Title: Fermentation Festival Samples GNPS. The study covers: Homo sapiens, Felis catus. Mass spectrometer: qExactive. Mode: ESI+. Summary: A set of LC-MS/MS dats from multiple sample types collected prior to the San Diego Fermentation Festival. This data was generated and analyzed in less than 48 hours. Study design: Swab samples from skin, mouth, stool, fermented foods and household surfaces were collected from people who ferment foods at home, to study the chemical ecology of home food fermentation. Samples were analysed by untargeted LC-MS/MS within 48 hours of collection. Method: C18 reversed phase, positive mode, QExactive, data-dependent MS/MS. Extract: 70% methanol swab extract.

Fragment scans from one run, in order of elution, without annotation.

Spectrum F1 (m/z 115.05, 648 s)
dominant (>33%): 115.0950; 115.0503
intermediate (8-33%): 115.0870; 115.1231; 115.0753

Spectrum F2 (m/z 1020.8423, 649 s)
dominant (>33%): 229.0012; 601.4841; 769.6760; 214.9857
intermediate (8-33%): 213.0068; 325.0752; 281.1048; 254.9621; 247.0118; 232.9960

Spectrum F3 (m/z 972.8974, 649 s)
dominant (>33%): 937.8603; 229.0011; 214.9856; 213.0065
intermediate (8-33%): 247.0117; 197.0118; 232.9968; 435.2759; 198.9912; 449.2964

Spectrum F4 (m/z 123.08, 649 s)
dominant (>33%): 123.0795; 123.0919
intermediate (8-33%): 123.1169

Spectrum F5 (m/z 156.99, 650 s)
dominant (>33%): 115.9643
intermediate (8-33%): 133.9747
minor (<8%): 111.0748; 111.0816; 111.0918; 139.1121; 113.9639; 139.0748; 121.1014; 115.1125

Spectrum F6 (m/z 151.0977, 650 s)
dominant (>33%): 151.0978; 111.0794; 110.0716
intermediate (8-33%): 107.0859; 124.0871; 134.0714
minor (<8%): 109.0764; 133.1013; 109.1015; 105.0702

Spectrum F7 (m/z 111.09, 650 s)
dominant (>33%): 111.0919
minor (<8%): 102.9564; 106.0152

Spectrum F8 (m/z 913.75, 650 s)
dominant (>33%): 913.7438; 633.5058
intermediate (8-33%): 657.5038; 254.9627
minor (<8%): 240.9835; 325.0783; 601.4794; 254.9991; 256.9778; 270.9952

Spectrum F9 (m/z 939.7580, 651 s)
dominant (>33%): 939.7584
intermediate (8-33%): 657.5045; 659.5212; 229.0001
minor (<8%): 230.9987; 230.0021; 601.4818; 213.0054; 215.9847; 214.9853

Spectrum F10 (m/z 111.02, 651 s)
dominant (>33%): 111.0919
minor (<8%): 110.0715; 111.0677; 111.0555; 111.0448

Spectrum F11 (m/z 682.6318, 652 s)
dominant (>33%): 262.2527; 280.2624; 298.2738
intermediate (8-33%): 664.6212; 646.6061; 263.2374; 119.0857
minor (<8%): 584.0406; 122.0008; 107.0857

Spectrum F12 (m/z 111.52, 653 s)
dominant (>33%): 102.9563; 100.9572

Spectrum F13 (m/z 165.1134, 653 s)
dominant (>33%): 165.1136; 124.0870
intermediate (8-33%): 148.0868; 122.0717; 123.0919; 125.0949; 123.0667; 111.0919; 107.0606; 119.0859

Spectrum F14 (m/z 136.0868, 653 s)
dominant (>33%): 136.0868
intermediate (8-33%): 109.0763
minor (<8%): 119.0605; 107.0610; 121.0645; 100.1399; 103.0051

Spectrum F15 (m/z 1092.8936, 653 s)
dominant (>33%): 229.0010; 601.4860; 769.6735; 247.0119; 213.0063; 214.9863
intermediate (8-33%): 171.0135; 281.1053; 267.0894; 254.9994

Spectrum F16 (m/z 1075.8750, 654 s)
dominant (>33%): 229.0014; 601.4855
intermediate (8-33%): 214.9853; 247.0123; 213.0064; 769.6741; 171.0139; 267.0902; 232.9959; 325.0782

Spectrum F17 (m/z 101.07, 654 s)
dominant (>33%): 101.0713; 101.0349
intermediate (8-33%): 101.0793; 101.1077

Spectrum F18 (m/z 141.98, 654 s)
dominant (>33%): 100.0509; 118.9675
intermediate (8-33%): 113.9640; 100.0874; 100.9571; 125.1074
minor (<8%): 101.0712; 124.0868; 112.0874; 116.9725

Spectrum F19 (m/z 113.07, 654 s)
dominant (>33%): 113.0713
minor (<8%): 103.0174

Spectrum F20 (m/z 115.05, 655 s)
dominant (>33%): 115.0949; 115.0502
intermediate (8-33%): 115.0872; 115.1232

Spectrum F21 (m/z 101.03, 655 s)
dominant (>33%): 101.0713; 101.0349
intermediate (8-33%): 101.1077; 101.0792

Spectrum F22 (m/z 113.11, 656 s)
dominant (>33%): 113.1074
minor (<8%): 103.8703

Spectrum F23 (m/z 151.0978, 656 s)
dominant (>33%): 151.0978; 111.0794; 110.0715
intermediate (8-33%): 124.0871; 107.0858; 134.0710; 109.0764
minor (<8%): 109.1017; 109.0648; 123.0800

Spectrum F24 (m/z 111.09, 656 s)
dominant (>33%): 111.0919
minor (<8%): 106.0152

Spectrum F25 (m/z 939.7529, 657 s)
dominant (>33%): 939.7575
intermediate (8-33%): 657.5049; 659.5222; 601.4789; 229.0012; 603.4953; 230.9980
minor (<8%): 230.0000; 321.2397; 213.0061

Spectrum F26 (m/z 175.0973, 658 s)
dominant (>33%): 175.0981; 134.0712
intermediate (8-33%): 148.0868; 135.0791
minor (<8%): 107.0606; 130.0319; 147.0658; 125.8890

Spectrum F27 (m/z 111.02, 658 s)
dominant (>33%): 106.0152

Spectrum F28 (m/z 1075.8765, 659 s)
dominant (>33%): 229.0013; 602.4884; 214.9857
intermediate (8-33%): 171.0133; 213.0061; 601.4857; 230.0020; 281.1058; 247.0117; 770.6702

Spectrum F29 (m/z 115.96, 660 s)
dominant (>33%): 116.1435; 116.1072
intermediate (8-33%): 115.9644
minor (<8%): 116.0709; 116.0164

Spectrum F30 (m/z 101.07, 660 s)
dominant (>33%): 101.0714; 101.0349
intermediate (8-33%): 101.1077; 101.0792

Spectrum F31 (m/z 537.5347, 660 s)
dominant (>33%): 282.2787
intermediate (8-33%): 281.2946; 299.3051
minor (<8%): 300.0619

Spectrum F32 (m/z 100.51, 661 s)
dominant (>33%): 100.0760
intermediate (8-33%): 100.0510
minor (<8%): 100.1126; 100.0395; 100.9571

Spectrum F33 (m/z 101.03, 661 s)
dominant (>33%): 101.0713; 101.0349
intermediate (8-33%): 101.0792; 101.1078

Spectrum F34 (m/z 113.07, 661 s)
dominant (>33%): 113.1075; 113.0903; 113.0712
intermediate (8-33%): 113.0599; 113.0837

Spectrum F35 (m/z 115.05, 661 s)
dominant (>33%): 115.0950; 115.0500
intermediate (8-33%): 115.0868; 115.0760; 115.1234

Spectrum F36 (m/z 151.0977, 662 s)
dominant (>33%): 151.0977; 111.0794; 110.0715
intermediate (8-33%): 124.0871; 107.0858; 134.0714; 109.0762
minor (<8%): 109.1018; 109.0649; 105.0701

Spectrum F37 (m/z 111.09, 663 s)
dominant (>33%): 111.0919
minor (<8%): 102.9564

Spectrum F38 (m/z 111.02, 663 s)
dominant (>33%): 102.9568; 106.0156

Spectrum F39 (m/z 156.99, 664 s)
dominant (>33%): 115.9643
intermediate (8-33%): 133.9747
minor (<8%): 111.0750

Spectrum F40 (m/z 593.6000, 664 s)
dominant (>33%): 310.3100
intermediate (8-33%): 309.3257; 327.3360
minor (<8%): 282.2792; 338.3395

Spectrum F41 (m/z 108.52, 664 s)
dominant (>33%): 108.0811
intermediate (8-33%): 108.0560

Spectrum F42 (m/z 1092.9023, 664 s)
dominant (>33%): 601.4835; 229.0010; 769.6773
intermediate (8-33%): 214.9860; 247.0106; 213.0061; 281.1051; 267.0895; 283.0845; 197.0111

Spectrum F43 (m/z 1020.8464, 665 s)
dominant (>33%): 229.0015; 601.4858; 769.6710; 214.9847
intermediate (8-33%): 254.9620; 213.0057; 281.1052; 267.0892; 247.0120; 325.0782

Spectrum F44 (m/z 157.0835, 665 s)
dominant (>33%): 115.9642; 157.0838
intermediate (8-33%): 133.9746
minor (<8%): 139.1119; 111.0811; 111.0745; 116.9720

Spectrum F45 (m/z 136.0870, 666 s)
dominant (>33%): 136.0868
intermediate (8-33%): 109.0762
minor (<8%): 119.0609; 109.0107; 107.0603; 121.0640; 109.0400

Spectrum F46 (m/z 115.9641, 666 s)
dominant (>33%): 116.1435
intermediate (8-33%): 116.1074; 115.9643; 116.0709

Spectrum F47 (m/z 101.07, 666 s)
dominant (>33%): 101.0713; 101.0349
intermediate (8-33%): 101.1077; 101.0792

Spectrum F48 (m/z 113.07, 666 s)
dominant (>33%): 113.0713
minor (<8%): 108.1226

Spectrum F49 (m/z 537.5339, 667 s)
dominant (>33%): 282.2787
intermediate (8-33%): 281.2950; 299.3052
minor (<8%): 300.0619; 299.0618; 167.0550

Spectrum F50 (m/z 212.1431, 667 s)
dominant (>33%): 212.1430; 181.1011
intermediate (8-33%): 120.0809; 197.1320

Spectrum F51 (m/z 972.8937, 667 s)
dominant (>33%): 937.8595; 229.0011; 213.0063; 214.9860
intermediate (8-33%): 247.0109; 197.0108; 435.2795; 232.9973
minor (<8%): 198.9912; 449.2895

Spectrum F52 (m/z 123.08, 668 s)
dominant (>33%): 123.0793
minor (<8%): 111.9280

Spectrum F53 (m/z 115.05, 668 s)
dominant (>33%): 115.0502
intermediate (8-33%): 103.1156

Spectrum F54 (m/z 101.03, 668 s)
dominant (>33%): 101.0714; 101.0350
intermediate (8-33%): 101.1077; 101.0793

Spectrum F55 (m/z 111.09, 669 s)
dominant (>33%): 111.0919
minor (<8%): 106.0151; 102.9567

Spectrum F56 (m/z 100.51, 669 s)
dominant (>33%): 100.0760
intermediate (8-33%): 100.0508
minor (<8%): 100.0397; 100.1125

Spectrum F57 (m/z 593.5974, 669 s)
dominant (>33%): 310.3099
intermediate (8-33%): 309.3260; 327.3364
minor (<8%): 338.3412; 282.2786

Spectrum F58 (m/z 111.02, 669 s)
dominant (>33%): 102.9567; 106.0153

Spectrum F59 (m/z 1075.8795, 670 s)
dominant (>33%): 229.0013; 601.4863
intermediate (8-33%): 213.0063; 769.6725; 171.0139; 267.0894; 214.9862; 247.0117; 325.0760; 281.1054

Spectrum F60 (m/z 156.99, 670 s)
dominant (>33%): 115.9643
intermediate (8-33%): 133.9747
minor (<8%): 111.0749; 139.1117; 121.1013; 111.0920

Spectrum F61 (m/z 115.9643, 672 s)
dominant (>33%): 116.1434
intermediate (8-33%): 116.1073; 115.9645; 116.0710
minor (<8%): 116.0160

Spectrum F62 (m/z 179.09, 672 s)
dominant (>33%): 137.0821
intermediate (8-33%): 179.0928
minor (<8%): 138.1024; 162.1026; 120.0557; 161.0820; 136.0871; 155.9747; 110.0715; 138.0663

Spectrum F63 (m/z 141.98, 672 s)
dominant (>33%): 118.9675; 100.0509
intermediate (8-33%): 113.9639; 100.9571; 100.0873
minor (<8%): 125.1072; 112.0871; 124.0869; 131.9742; 111.0918

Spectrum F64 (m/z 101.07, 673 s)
dominant (>33%): 101.0713; 101.0349
intermediate (8-33%): 101.1077; 101.0793

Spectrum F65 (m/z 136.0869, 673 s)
dominant (>33%): 136.0868
intermediate (8-33%): 109.0762; 119.0606
minor (<8%): 121.0888; 113.9536; 107.0604; 121.0645

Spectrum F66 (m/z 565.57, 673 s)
dominant (>33%): 310.3099; 282.2787
intermediate (8-33%): 281.2944; 309.3251; 299.3058; 327.3371
minor (<8%): 391.9712; 295.9994

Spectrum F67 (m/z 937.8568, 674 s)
dominant (>33%): 229.0013; 214.9855; 213.0065
intermediate (8-33%): 247.0117; 197.0120; 232.9963; 335.2191; 198.9910; 435.2780; 653.4751

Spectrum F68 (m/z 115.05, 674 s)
dominant (>33%): 115.0948; 115.0504
intermediate (8-33%): 115.0759; 115.0871; 115.1230

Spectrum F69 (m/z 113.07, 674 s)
dominant (>33%): 113.0713
minor (<8%): 102.9870

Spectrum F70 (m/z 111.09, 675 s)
dominant (>33%): 111.0919
minor (<8%): 106.0153; 102.9572

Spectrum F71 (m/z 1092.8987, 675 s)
dominant (>33%): 601.4858; 229.0015; 769.6698
intermediate (8-33%): 281.1047; 213.0063; 247.0108; 171.0136; 214.9855; 197.0115; 325.0766

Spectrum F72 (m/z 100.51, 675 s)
dominant (>33%): 100.0760
intermediate (8-33%): 100.0510
minor (<8%): 100.1125; 100.0398

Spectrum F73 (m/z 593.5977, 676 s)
dominant (>33%): 310.3100
intermediate (8-33%): 309.3260; 327.3365
minor (<8%): 282.2784; 338.3408

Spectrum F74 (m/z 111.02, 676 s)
dominant (>33%): 106.0149

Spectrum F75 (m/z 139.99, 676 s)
dominant (>33%): 116.9721
intermediate (8-33%): 122.0714
minor (<8%): 123.0919; 139.9879; 126.9677; 123.0553

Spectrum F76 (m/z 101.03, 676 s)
dominant (>33%): 101.0713; 101.0349
intermediate (8-33%): 101.0793; 101.1077

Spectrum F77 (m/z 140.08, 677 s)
dominant (>33%): 116.9721; 140.0817
intermediate (8-33%): 122.0714
minor (<8%): 123.0916; 123.0554

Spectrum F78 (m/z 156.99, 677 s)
dominant (>33%): 115.9643
intermediate (8-33%): 133.9745
minor (<8%): 111.0748; 139.1116; 116.9724

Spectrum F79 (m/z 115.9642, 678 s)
dominant (>33%): 116.1436; 116.1075
intermediate (8-33%): 115.9641; 116.0711

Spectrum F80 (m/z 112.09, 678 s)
dominant (>33%): 112.0872
minor (<8%): 100.5104; 100.9571

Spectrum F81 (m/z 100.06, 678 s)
dominant (>33%): 100.0761
intermediate (8-33%): 100.0508
minor (<8%): 100.1124; 100.0399

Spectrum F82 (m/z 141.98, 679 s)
dominant (>33%): 118.9675; 100.0509
intermediate (8-33%): 100.9570; 113.9639; 100.0872
minor (<8%): 125.1075; 141.9833; 101.0711; 116.9720; 112.0872

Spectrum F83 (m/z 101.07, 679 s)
dominant (>33%): 101.0713; 101.0349
intermediate (8-33%): 101.1077; 101.0793

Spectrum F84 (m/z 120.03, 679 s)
dominant (>33%): 105.0702
intermediate (8-33%): 115.9640; 103.9897

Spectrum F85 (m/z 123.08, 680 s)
dominant (>33%): 123.0794
minor (<8%): 119.8466

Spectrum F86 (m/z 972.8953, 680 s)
dominant (>33%): 229.0011; 937.8591; 214.9849
intermediate (8-33%): 213.0065; 247.0114; 232.9948; 197.0119; 435.2769; 198.9907
minor (<8%): 230.9806

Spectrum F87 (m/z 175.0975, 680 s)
dominant (>33%): 175.0975
intermediate (8-33%): 134.0711; 148.0870
minor (<8%): 158.0714; 107.0603; 135.0795; 133.9307; 156.9901; 151.9402

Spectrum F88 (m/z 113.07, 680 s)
dominant (>33%): 113.0713
minor (<8%): 102.9549

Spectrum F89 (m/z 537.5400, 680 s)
dominant (>33%): 282.2787
intermediate (8-33%): 281.2945; 299.3050
minor (<8%): 300.0612; 299.0609

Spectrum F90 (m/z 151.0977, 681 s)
dominant (>33%): 151.0977; 111.0793; 110.0715
intermediate (8-33%): 107.0858; 124.0870; 134.0712; 109.0763
minor (<8%): 109.1014; 133.1011; 109.0649

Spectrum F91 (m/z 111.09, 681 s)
dominant (>33%): 111.0919
minor (<8%): 106.0152; 102.9564

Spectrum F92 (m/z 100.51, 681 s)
dominant (>33%): 100.0760
intermediate (8-33%): 100.0510
minor (<8%): 100.1126; 100.0396; 100.9571

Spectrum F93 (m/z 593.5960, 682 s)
dominant (>33%): 310.3099
intermediate (8-33%): 309.3259; 327.3366
minor (<8%): 338.3412

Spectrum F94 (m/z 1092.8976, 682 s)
dominant (>33%): 601.4851; 229.0013; 769.6695
intermediate (8-33%): 214.9857; 213.0061; 197.0112; 267.0899; 325.0771; 254.9618; 171.0143

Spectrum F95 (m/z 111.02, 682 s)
dominant (>33%): 102.9569; 106.0152; 101.9480

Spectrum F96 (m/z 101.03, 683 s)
dominant (>33%): 101.0714; 101.0349
intermediate (8-33%): 101.1077; 101.0793
minor (<8%): 100.9569

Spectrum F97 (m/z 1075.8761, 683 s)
dominant (>33%): 229.0011
intermediate (8-33%): 213.0070; 601.4841; 602.4904; 770.6807; 171.0135; 214.9855; 247.0114; 230.0010; 197.0114

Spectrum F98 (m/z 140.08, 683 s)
dominant (>33%): 116.9721
intermediate (8-33%): 140.0817; 122.0714
minor (<8%): 123.0919; 123.0556; 126.9677; 111.0919; 112.0870

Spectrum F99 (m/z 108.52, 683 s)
dominant (>33%): 108.0811
intermediate (8-33%): 108.0560

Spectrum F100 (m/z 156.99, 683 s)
dominant (>33%): 115.9643
intermediate (8-33%): 133.9747
minor (<8%): 116.9719; 139.1115; 111.0747

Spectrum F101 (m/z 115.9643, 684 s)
dominant (>33%): 116.1436; 115.9642; 116.1070
intermediate (8-33%): 116.0709

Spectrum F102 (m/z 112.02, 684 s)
dominant (>33%): 100.9572

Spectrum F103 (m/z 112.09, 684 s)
dominant (>33%): 112.0872
minor (<8%): 100.9571; 100.5105; 100.5205

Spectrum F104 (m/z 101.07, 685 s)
dominant (>33%): 101.0714; 101.0349
intermediate (8-33%): 101.1077; 101.0793
minor (<8%): 100.9571

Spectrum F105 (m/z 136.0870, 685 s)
dominant (>33%): 136.0868
intermediate (8-33%): 109.0763
minor (<8%): 119.0605; 117.9600; 107.0606; 109.0108; 121.0890

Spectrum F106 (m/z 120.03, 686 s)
dominant (>33%): 105.0701
intermediate (8-33%): 115.9638

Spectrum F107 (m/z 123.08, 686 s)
dominant (>33%): 123.0794
minor (<8%): 108.0562

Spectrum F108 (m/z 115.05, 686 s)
dominant (>33%): 115.0950; 115.0503; 115.0870
intermediate (8-33%): 115.0753; 115.1229

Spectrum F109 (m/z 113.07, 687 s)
dominant (>33%): 113.0713
minor (<8%): 102.9544

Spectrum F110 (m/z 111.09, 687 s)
dominant (>33%): 111.0920
minor (<8%): 106.0151

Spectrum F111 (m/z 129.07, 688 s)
dominant (>33%): 112.0953
intermediate (8-33%): 111.0918
minor (<8%): 101.0710; 111.0808; 111.9685; 118.9675

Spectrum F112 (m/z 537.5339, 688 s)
dominant (>33%): 282.2788
intermediate (8-33%): 281.2946; 299.3054
minor (<8%): 300.0626

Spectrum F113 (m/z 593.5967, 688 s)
dominant (>33%): 310.3100
intermediate (8-33%): 309.3257; 327.3364
minor (<8%): 309.3598

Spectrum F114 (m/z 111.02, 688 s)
dominant (>33%): 106.0153; 100.9115

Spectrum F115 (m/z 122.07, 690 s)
dominant (>33%): 122.0714
minor (<8%): 107.0732; 105.0450

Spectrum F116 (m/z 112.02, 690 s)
dominant (>33%): 100.9572
intermediate (8-33%): 104.9517

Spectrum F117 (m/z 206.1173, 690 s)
dominant (>33%): 206.1172
intermediate (8-33%): 189.0908; 123.0442; 149.0596; 165.0910
minor (<8%): 165.1131; 148.0868; 161.0962; 124.0869; 164.1068

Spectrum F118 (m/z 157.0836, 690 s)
dominant (>33%): 157.0837; 115.9643
intermediate (8-33%): 133.9747; 115.0869
minor (<8%): 139.1119
